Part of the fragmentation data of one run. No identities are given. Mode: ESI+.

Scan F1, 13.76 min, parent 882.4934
+++ (>30%): 882.492 | ++ (5-30%): 184.073 / 526.323 / 551.247 / 583.484 / 739.566 / 780.551 | + (<5%): 104.106 / 293.230 / 527.648 / 527.999 / 623.493 / 626.249 / 644.525 / 731.850 / 737.487 / 747.607 / 836.407

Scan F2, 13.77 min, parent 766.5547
+++ (>30%): 184.073 | ++ (5-30%): 625.519 | + (<5%): 81.069 / 86.095 / 124.998 / 341.298 / 502.323 / 626.517 / 752.579

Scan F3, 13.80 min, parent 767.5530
+++ (>30%): 184.073 | ++ (5-30%): 86.095 / 185.074 / 483.339 / 625.518 / 626.522 / 627.531 | + (<5%): 498.521

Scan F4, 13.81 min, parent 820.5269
+++ (>30%): 184.071 / 721.475 / 780.544 | ++ (5-30%): 71.085 / 477.457 / 478.331 / 575.498 / 781.557 / 814.397 | + (<5%): 86.095 / 184.122 / 552.252 / 649.523 / 721.538 / 780.848

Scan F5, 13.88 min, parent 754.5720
+++ (>30%): 184.074 / 695.460 | ++ (5-30%): 86.104 / 216.147 / 362.275 / 388.288 / 439.222 / 613.549 / 694.517 / 695.511 / 726.560 / 727.575 | + (<5%): 87.098 / 146.980 / 466.328 / 549.477 / 613.511 / 748.490

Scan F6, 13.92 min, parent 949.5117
+++ (>30%): 325.001 / 949.509 | ++ (5-30%): 276.957 / 278.998 / 326.002 / 526.331 / 552.343 / 794.496 | + (<5%): 219.919 / 279.998 / 281.009 / 780.545 / 816.445 / 821.560 / 830.556 / 832.560 / 932.407 / 934.022

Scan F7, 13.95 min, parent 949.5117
+++ (>30%): 325.001 / 949.506 | ++ (5-30%): 281.006 / 325.996 / 504.339 / 722.476 / 781.467 / 781.549 / 806.550 / 807.555 / 808.573 / 813.755 / 818.580 / 849.671 / 920.552 | + (<5%): 813.574 / 881.586 / 909.968

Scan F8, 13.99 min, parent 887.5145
+++ (>30%): 887.511 | ++ (5-30%): 125.000 / 285.997 / 286.997 / 325.000 / 396.985 / 421.184 / 502.323 / 503.331 / 504.346 / 598.778 / 605.243 / 773.427 / 819.571 / 840.593 / 843.520 | + (<5%): 780.549 / 806.468

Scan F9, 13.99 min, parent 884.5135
+++ (>30%): 884.508 | ++ (5-30%): 184.073 / 283.998 / 502.322 / 628.262 / 807.572 / 811.556 / 838.499 / 860.998 | + (<5%): 123.116 / 591.256 / 643.263 / 651.538 / 724.927 / 806.541 / 808.504 / 814.556 / 870.532

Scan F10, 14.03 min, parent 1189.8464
+++ (>30%): 788.554 / 806.564 / 807.570 | ++ (5-30%): 86.095 / 789.553 / 808.570 | + (<5%): 623.505 / 625.502 / 691.212 / 729.487 / 730.499 / 747.500 / 748.492 / 789.739 / 790.566 / 800.602 / 806.320 / 831.563

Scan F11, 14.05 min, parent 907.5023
+++ (>30%): 325.003 / 806.570 / 907.506 | ++ (5-30%): 104.106 / 283.017 / 305.972 / 625.519 / 627.460 / 647.493 / 674.292 / 831.555 / 839.549 / 848.511 / 849.655 / 874.554 / 875.483 / 877.532 / 887.503

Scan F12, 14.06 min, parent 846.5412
+++ (>30%): 806.565 | ++ (5-30%): 184.073 / 283.990 / 324.085 / 478.332 / 528.336 / 550.246 / 624.505 / 679.895 / 708.883 / 747.497 / 794.555 / 807.567 / 839.499 / 846.545 | + (<5%): 331.222 / 490.253 / 808.578

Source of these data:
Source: Homo sapiens
Instrument: 6545 Q-TOF LC/MS
Sample: method: reversed-phase LC; dose: 5 uL injection
Study: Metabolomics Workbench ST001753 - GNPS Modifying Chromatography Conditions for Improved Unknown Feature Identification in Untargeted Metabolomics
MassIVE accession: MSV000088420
